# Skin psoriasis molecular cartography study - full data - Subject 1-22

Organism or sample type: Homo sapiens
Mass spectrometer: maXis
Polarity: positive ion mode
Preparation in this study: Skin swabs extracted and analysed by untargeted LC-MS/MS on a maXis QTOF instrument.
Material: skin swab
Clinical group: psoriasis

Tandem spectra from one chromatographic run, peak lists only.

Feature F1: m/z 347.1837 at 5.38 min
98.977 : 128, 136.918 : 164, 149.065 : 192, 232.957 : 52, 236.070 : 216, 237.228 : 272, 246.162 : 160, 260.959 : 204, 265.217 : 88, 272.130 : 132, 278.174 : 72, 293.890 : 156, 300.925 : 136, 343.028 : 268, 345.176 : 136, 347.188 : 999

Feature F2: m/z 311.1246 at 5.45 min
121.066 : 106, 142.936 : 122, 168.037 : 152, 181.090 : 192, 230.966 : 172, 239.052 : 132, 245.131 : 152, 251.193 : 208, 293.191 : 46, 311.124 : 999

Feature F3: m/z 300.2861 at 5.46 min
134.103 : 75, 166.048 : 122, 240.231 : 153, 248.247 : 90, 252.271 : 257, 253.270 : 101, 257.240 : 163, 258.263 : 122, 264.264 : 85, 267.163 : 92, 282.283 : 999, 283.270 : 108, 283.290 : 158, 298.194 : 64, 300.287 : 115

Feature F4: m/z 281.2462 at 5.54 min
82.945 : 954, 203.133 : 460, 219.167 : 595, 219.206 : 561, 223.072 : 517, 247.159 : 314, 252.264 : 842, 264.184 : 808, 264.276 : 573, 265.144 : 449, 266.989 : 696, 279.167 : 719, 281.250 : 999

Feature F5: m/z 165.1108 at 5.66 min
82.026 : 513, 103.048 : 431, 121.102 : 438, 124.094 : 260, 135.063 : 130, 165.114 : 999

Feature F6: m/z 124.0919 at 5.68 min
123.074 : 78, 124.021 : 120, 124.039 : 397, 124.087 : 999

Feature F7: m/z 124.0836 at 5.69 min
124.034 : 43, 124.087 : 999

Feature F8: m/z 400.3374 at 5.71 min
216.127 : 131, 220.056 : 120, 281.248 : 999, 282.254 : 402, 282.858 : 44, 283.116 : 72, 294.996 : 128, 296.303 : 418, 297.304 : 128, 298.072 : 41, 315.913 : 151, 357.145 : 100, 365.269 : 159, 380.316 : 128, 381.319 : 69

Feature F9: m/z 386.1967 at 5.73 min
105.069 : 999, 122.066 : 166, 129.058 : 500, 130.090 : 210, 173.066 : 151, 179.111 : 102, 188.114 : 172, 192.078 : 82, 223.136 : 141, 233.132 : 187, 247.103 : 105, 250.189 : 151, 269.239 : 238, 296.294 : 131, 322.311 : 87, 369.083 : 44, 369.174 : 256, 369.242 : 90, 370.161 : 138, 383.895 : 59, 384.290 : 90

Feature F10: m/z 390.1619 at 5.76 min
123.011 : 147, 139.111 : 290, 169.034 : 251, 177.130 : 147, 202.964 : 115, 213.114 : 123, 217.088 : 207, 220.967 : 223, 241.148 : 187, 243.162 : 334, 245.077 : 338, 269.180 : 231, 269.248 : 645, 270.249 : 358, 287.190 : 402, 288.187 : 167, 342.167 : 171, 343.291 : 187, 345.049 : 131, 349.111 : 263, 367.151 : 999, 368.146 : 390, 371.185 : 187, 379.793 : 131, 382.997 : 111, 385.169 : 243, 386.158 : 88, 387.148 : 103, 387.888 : 100, 388.283 : 199, 388.346 : 868

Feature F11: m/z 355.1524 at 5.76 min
91.054 : 138, 119.051 : 240, 135.082 : 147, 142.928 : 115, 169.031 : 104, 183.085 : 120, 185.023 : 111, 200.166 : 90, 207.826 : 52, 221.117 : 301, 245.068 : 124, 246.078 : 104, 255.234 : 99, 275.203 : 102, 276.197 : 106, 291.190 : 79, 294.958 : 97, 313.174 : 88, 313.302 : 251, 315.043 : 56, 331.192 : 348, 331.302 : 108, 332.208 : 120, 332.300 : 233, 336.279 : 104, 339.166 : 174, 353.191 : 199, 353.255 : 84, 353.283 : 75, 355.154 : 999

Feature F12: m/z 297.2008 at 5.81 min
131.079 : 66, 137.129 : 62, 141.128 : 44, 149.134 : 88, 169.160 : 71, 179.097 : 33, 187.107 : 76, 191.069 : 118, 217.119 : 54, 235.932 : 62, 239.115 : 79, 239.231 : 55, 240.224 : 68, 245.050 : 104, 250.929 : 58, 255.233 : 73, 257.256 : 144, 258.247 : 38, 261.223 : 106, 275.953 : 57, 279.195 : 73, 279.226 : 101, 290.944 : 27, 295.161 : 60, 295.190 : 73, 297.199 : 999

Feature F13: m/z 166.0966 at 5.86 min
120.983 : 159, 124.076 : 124, 125.095 : 150, 139.128 : 144, 149.059 : 79, 162.009 : 163, 166.098 : 999

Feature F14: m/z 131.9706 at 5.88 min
86.095 : 930, 89.041 : 999

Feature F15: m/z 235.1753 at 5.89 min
86.096 : 999, 194.939 : 304, 210.954 : 118

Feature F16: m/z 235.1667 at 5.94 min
86.096 : 999, 179.094 : 340, 219.136 : 423, 230.007 : 458

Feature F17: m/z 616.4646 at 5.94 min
102.065 : 60, 124.082 : 45, 133.085 : 79, 181.086 : 67, 184.071 : 55, 228.126 : 65, 229.223 : 18, 230.161 : 47, 256.155 : 34, 258.981 : 43, 289.136 : 52, 292.179 : 68, 301.212 : 92, 302.222 : 41, 317.202 : 92, 317.390 : 35, 319.224 : 999, 319.669 : 56, 320.227 : 278, 321.231 : 106, 333.177 : 60, 340.287 : 57, 349.182 : 42, 353.197 : 19, 364.961 : 63, 423.299 : 74, 429.290 : 38, 467.331 : 43, 483.187 : 39, 548.148 : 37, 549.081 : 57, 597.392 : 56, 600.373 : 47, 601.391 : 39, 616.469 : 136

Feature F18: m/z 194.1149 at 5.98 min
93.070 : 231, 163.953 : 58, 172.988 : 196, 175.153 : 161, 192.001 : 135, 194.118 : 999

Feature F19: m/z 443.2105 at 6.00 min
101.057 : 36, 127.069 : 63, 144.114 : 85, 189.172 : 66, 195.122 : 54, 213.169 : 60, 243.033 : 48, 265.106 : 76, 275.155 : 50, 289.241 : 27, 315.131 : 54, 323.191 : 51, 339.253 : 32, 364.257 : 43, 375.299 : 82, 375.336 : 22, 381.156 : 43, 396.191 : 27, 424.101 : 51, 440.312 : 18, 443.207 : 999

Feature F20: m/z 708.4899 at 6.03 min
87.044 : 156, 97.066 : 228, 99.076 : 163, 107.068 : 185, 177.118 : 283, 185.093 : 133, 191.107 : 325, 192.124 : 166, 199.147 : 150, 209.017 : 218, 220.147 : 172, 233.191 : 250, 257.113 : 143, 269.072 : 234, 282.213 : 179, 283.174 : 137, 293.208 : 146, 323.217 : 166, 345.207 : 277, 359.179 : 153, 392.174 : 166, 440.321 : 137, 443.211 : 146, 477.307 : 137, 484.309 : 140, 497.283 : 143, 502.329 : 150, 503.342 : 156, 570.316 : 140, 579.991 : 133, 643.409 : 176, 669.414 : 137, 671.412 : 163, 691.445 : 257, 691.478 : 247, 708.486 : 999

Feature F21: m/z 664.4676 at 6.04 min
117.094 : 159, 177.111 : 149, 184.076 : 149, 194.090 : 132, 201.132 : 264, 203.024 : 139, 219.140 : 173, 226.129 : 186, 233.185 : 169, 259.205 : 115, 265.095 : 203, 277.226 : 163, 278.210 : 139, 290.176 : 115, 366.220 : 135, 369.154 : 129, 371.160 : 135, 385.196 : 142, 387.241 : 152, 412.168 : 203, 416.290 : 125, 417.301 : 159, 435.237 : 149, 475.151 : 139, 481.295 : 129, 487.368 : 142, 505.275 : 115, 551.326 : 146, 576.380 : 122, 608.408 : 152, 643.400 : 129, 645.421 : 135, 646.439 : 166, 661.421 : 152, 662.356 : 159, 664.468 : 999

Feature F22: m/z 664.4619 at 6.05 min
89.060 : 171, 133.086 : 382, 134.088 : 133, 143.100 : 124, 148.079 : 136, 166.087 : 223, 177.112 : 313, 177.160 : 121, 178.112 : 130, 183.097 : 199, 233.181 : 357, 277.212 : 338, 281.125 : 168, 311.200 : 155, 317.210 : 136, 331.298 : 189, 336.203 : 149, 360.221 : 168, 363.131 : 149, 396.250 : 140, 397.198 : 127, 432.302 : 130, 475.138 : 136, 480.325 : 133, 483.989 : 155, 496.222 : 136, 516.443 : 140, 549.352 : 140, 553.299 : 214, 609.429 : 124, 622.045 : 298, 629.007 : 171, 645.446 : 136, 647.439 : 292, 661.338 : 140, 664.454 : 999

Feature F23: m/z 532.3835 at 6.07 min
84.890 : 199, 89.059 : 237, 99.044 : 114, 133.071 : 165, 135.118 : 76, 137.059 : 216, 165.091 : 339, 173.136 : 262, 177.113 : 114, 233.187 : 110, 234.046 : 135, 239.150 : 114, 245.141 : 161, 252.211 : 245, 275.900 : 267, 277.213 : 267, 315.180 : 140, 321.237 : 165, 348.303 : 288, 356.296 : 288, 386.228 : 157, 403.216 : 144, 415.257 : 140, 429.029 : 165, 429.127 : 178, 429.294 : 195, 437.184 : 152, 453.080 : 165, 471.332 : 119, 475.020 : 114, 477.330 : 148, 481.203 : 178, 515.370 : 390, 516.360 : 318, 529.351 : 190, 532.383 : 999

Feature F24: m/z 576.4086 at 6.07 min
89.058 : 113, 109.061 : 163, 133.089 : 350, 147.098 : 171, 149.025 : 158, 177.113 : 308, 178.112 : 126, 191.116 : 142, 193.051 : 137, 221.139 : 137, 233.184 : 134, 239.079 : 126, 239.137 : 158, 251.100 : 158, 253.146 : 210, 283.159 : 189, 298.225 : 179, 301.198 : 137, 310.284 : 221, 323.141 : 97, 339.172 : 126, 345.264 : 226, 355.186 : 129, 359.063 : 168, 371.248 : 108, 385.085 : 197, 413.272 : 92, 442.179 : 97, 447.262 : 142, 495.232 : 100, 533.108 : 166, 538.296 : 89, 543.060 : 150, 559.376 : 176, 573.354 : 79, 576.409 : 999

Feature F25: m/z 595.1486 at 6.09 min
135.082 : 37, 149.026 : 60, 151.042 : 28, 193.046 : 190, 194.057 : 20, 195.059 : 27, 227.127 : 78, 233.070 : 29, 251.207 : 22, 297.046 : 31, 321.257 : 46, 325.211 : 30, 330.121 : 33, 340.334 : 41, 341.062 : 35, 359.066 : 35, 365.144 : 30, 385.090 : 146, 386.095 : 35, 387.089 : 25, 410.235 : 52, 443.303 : 48, 451.298 : 26, 532.972 : 21, 533.107 : 21, 534.106 : 35, 577.136 : 999, 577.304 : 22, 577.853 : 27, 578.133 : 450, 578.648 : 23, 579.143 : 83, 580.130 : 28, 592.404 : 22, 593.306 : 33, 593.361 : 42

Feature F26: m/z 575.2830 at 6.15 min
117.093 : 26, 177.107 : 21, 187.205 : 10, 195.068 : 27, 223.127 : 22, 239.091 : 22, 249.144 : 16, 291.142 : 16, 317.214 : 7, 318.035 : 19, 365.019 : 8, 367.271 : 20, 383.282 : 17, 388.274 : 15, 407.269 : 29, 413.288 : 15, 434.105 : 28, 455.328 : 90, 456.339 : 16, 496.323 : 46, 496.372 : 9, 497.318 : 12, 537.308 : 17, 558.319 : 17, 572.384 : 12, 573.345 : 20, 575.280 : 999

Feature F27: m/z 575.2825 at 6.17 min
133.087 : 37, 201.197 : 14, 203.133 : 20, 213.119 : 41, 214.127 : 20, 235.171 : 35, 239.078 : 20, 243.127 : 25, 245.109 : 13, 252.977 : 22, 260.003 : 23, 265.102 : 15, 287.144 : 18, 302.181 : 22, 315.245 : 22, 373.185 : 11, 389.406 : 12, 415.236 : 28, 439.309 : 33, 455.328 : 12, 471.332 : 14, 479.211 : 18, 491.234 : 17, 492.454 : 20, 492.852 : 15, 495.354 : 18, 495.406 : 34, 496.383 : 43, 513.407 : 49, 517.357 : 19, 523.370 : 17, 542.235 : 22, 568.073 : 12, 573.347 : 24, 573.395 : 29, 575.281 : 999

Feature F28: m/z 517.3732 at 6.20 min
133.084 : 83, 135.104 : 238, 178.108 : 242, 191.116 : 288, 228.918 : 284, 244.122 : 291, 246.135 : 98, 263.150 : 117, 293.108 : 132, 311.254 : 117, 317.169 : 148, 327.249 : 132, 339.181 : 49, 347.181 : 185, 370.241 : 185, 371.235 : 163, 397.315 : 106, 459.932 : 223, 472.351 : 182, 483.318 : 310, 498.356 : 106, 501.343 : 61, 515.343 : 185, 517.376 : 999

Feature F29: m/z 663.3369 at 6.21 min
134.085 : 11, 163.104 : 12, 163.152 : 17, 211.151 : 13, 237.068 : 12, 239.089 : 11, 245.146 : 14, 265.100 : 13, 267.235 : 11, 298.193 : 13, 314.105 : 12, 325.253 : 13, 331.165 : 13, 335.115 : 12, 339.253 : 18, 359.252 : 16, 383.264 : 13, 405.210 : 18, 416.304 : 20, 419.326 : 13, 427.303 : 13, 491.332 : 12, 502.149 : 12, 543.386 : 117, 544.400 : 20, 545.385 : 19, 558.037 : 14, 561.424 : 13, 562.413 : 18, 563.404 : 28, 583.386 : 31, 583.442 : 18, 645.449 : 16, 661.379 : 18, 661.437 : 36, 663.335 : 999

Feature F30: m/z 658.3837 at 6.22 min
97.103 : 38, 117.094 : 48, 159.081 : 67, 205.120 : 31, 207.070 : 43, 233.063 : 54, 249.060 : 26, 253.075 : 24, 255.129 : 29, 269.143 : 37, 279.169 : 45, 283.220 : 49, 288.199 : 26, 299.089 : 31, 304.109 : 33, 358.160 : 24, 391.307 : 29, 401.257 : 30, 445.278 : 26, 451.296 : 33, 456.280 : 29, 457.309 : 26, 471.303 : 36, 484.320 : 36, 493.336 : 28, 518.375 : 26, 556.204 : 24, 561.398 : 999, 562.394 : 250, 563.412 : 41, 577.346 : 37, 577.390 : 32, 578.378 : 25, 595.401 : 26, 639.359 : 38, 655.413 : 35

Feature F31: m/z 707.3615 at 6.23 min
133.083 : 50, 133.103 : 24, 176.983 : 31, 177.129 : 18, 184.072 : 23, 203.089 : 33, 217.200 : 22, 231.180 : 27, 243.210 : 20, 249.079 : 23, 269.118 : 23, 276.203 : 18, 323.189 : 18, 333.144 : 18, 339.270 : 25, 363.258 : 19, 377.167 : 27, 378.093 : 29, 383.066 : 22, 399.190 : 23, 401.233 : 26, 407.265 : 21, 428.374 : 20, 580.015 : 21, 581.007 : 23, 587.414 : 197, 588.210 : 18, 588.416 : 59, 605.415 : 18, 606.431 : 87, 607.422 : 45, 656.445 : 21, 661.421 : 19, 673.348 : 23, 705.288 : 20, 707.363 : 999

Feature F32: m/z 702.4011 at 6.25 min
163.110 : 71, 213.113 : 42, 221.102 : 52, 226.119 : 69, 265.075 : 84, 284.234 : 54, 291.194 : 65, 309.199 : 45, 325.158 : 57, 325.221 : 59, 335.137 : 61, 345.165 : 56, 349.161 : 107, 379.098 : 64, 384.204 : 65, 393.216 : 48, 419.261 : 70, 484.318 : 57, 497.363 : 84, 603.427 : 46, 605.427 : 999, 606.366 : 41, 606.426 : 366, 606.497 : 54, 607.445 : 48, 608.435 : 78, 609.181 : 41, 619.279 : 43, 621.380 : 42, 653.395 : 68, 664.364 : 54, 669.418 : 54, 685.377 : 46, 685.451 : 62, 699.458 : 45, 700.443 : 42

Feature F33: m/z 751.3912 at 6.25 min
133.086 : 48, 175.117 : 33, 177.112 : 38, 233.162 : 34, 272.206 : 51, 277.153 : 24, 283.016 : 40, 301.261 : 41, 307.161 : 24, 311.263 : 32, 321.154 : 45, 332.114 : 24, 349.125 : 32, 407.206 : 38, 420.248 : 44, 437.224 : 17, 456.267 : 30, 495.390 : 29, 555.247 : 32, 595.384 : 40, 605.199 : 27, 631.427 : 49, 631.457 : 60, 647.417 : 30, 649.447 : 24, 649.872 : 22, 650.458 : 38, 651.445 : 55, 652.814 : 18, 664.462 : 27, 671.441 : 26, 672.494 : 36, 709.447 : 32, 712.342 : 30, 749.423 : 24, 751.389 : 999

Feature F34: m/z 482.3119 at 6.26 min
164.130 : 77, 223.149 : 59, 244.096 : 59, 252.204 : 82, 267.119 : 82, 283.262 : 999, 284.270 : 107, 287.268 : 74, 291.191 : 55, 296.197 : 21, 299.054 : 44, 309.223 : 85, 337.231 : 78, 349.246 : 91, 351.257 : 88, 369.122 : 30, 385.194 : 69, 389.293 : 36, 425.304 : 58, 447.306 : 56, 467.386 : 54

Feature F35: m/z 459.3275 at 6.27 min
137.062 : 131, 151.106 : 81, 176.161 : 154, 189.128 : 82, 207.893 : 94, 223.097 : 58, 239.088 : 36, 255.180 : 97, 272.097 : 112, 299.268 : 129, 301.142 : 116, 307.186 : 94, 315.226 : 101, 322.324 : 86, 346.099 : 86, 348.392 : 34, 349.139 : 66, 361.271 : 88, 403.133 : 109, 405.197 : 84, 407.282 : 73, 418.115 : 86, 420.128 : 94, 427.251 : 99, 457.231 : 101, 459.321 : 999

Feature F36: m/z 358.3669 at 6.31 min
204.150 : 154, 228.122 : 134, 232.129 : 78, 245.079 : 69, 248.240 : 134, 263.162 : 106, 265.184 : 154, 296.290 : 93, 314.966 : 82, 333.303 : 95, 339.233 : 67, 340.237 : 24, 340.353 : 236, 356.324 : 26, 358.365 : 999

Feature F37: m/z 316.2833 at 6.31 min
149.129 : 781, 161.128 : 328, 202.057 : 936, 228.073 : 172, 298.249 : 437, 314.153 : 999

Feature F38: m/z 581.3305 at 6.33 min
99.985 : 54, 115.075 : 104, 117.092 : 66, 124.045 : 93, 133.084 : 90, 157.084 : 55, 159.079 : 44, 177.116 : 137, 195.127 : 59, 211.093 : 48, 221.141 : 37, 287.153 : 42, 288.146 : 54, 302.152 : 94, 393.223 : 219, 398.243 : 44, 399.245 : 77, 409.316 : 42, 435.230 : 67, 436.295 : 38, 437.321 : 38, 455.292 : 58, 479.227 : 47, 481.377 : 56, 483.077 : 55, 485.241 : 47, 520.261 : 34, 522.416 : 40, 525.276 : 56, 530.147 : 50, 552.113 : 41, 556.446 : 47, 565.367 : 38, 579.301 : 137, 579.430 : 50, 581.335 : 999

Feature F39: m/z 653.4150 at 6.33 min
91.065 : 179, 97.095 : 136, 166.093 : 120, 166.106 : 118, 171.116 : 103, 177.131 : 129, 181.149 : 155, 184.077 : 999, 197.101 : 139, 221.069 : 113, 245.138 : 94, 263.204 : 75, 281.124 : 118, 293.142 : 136, 302.108 : 92, 309.130 : 103, 314.056 : 75, 351.963 : 82, 391.300 : 89, 391.958 : 87, 392.782 : 73, 427.267 : 59, 433.205 : 106, 449.284 : 139, 450.310 : 73, 453.338 : 103, 459.523 : 75, 465.290 : 56, 480.144 : 63, 549.305 : 56, 633.330 : 115, 637.421 : 94, 650.387 : 94, 651.404 : 146, 651.443 : 61, 653.411 : 936

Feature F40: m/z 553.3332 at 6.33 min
90.064 : 122, 171.098 : 200, 211.093 : 112, 221.147 : 150, 227.105 : 206, 229.737 : 50, 281.048 : 103, 287.257 : 97, 393.220 : 568, 450.932 : 128, 515.011 : 222, 519.406 : 103, 521.298 : 103, 550.327 : 153, 551.355 : 390, 553.329 : 999
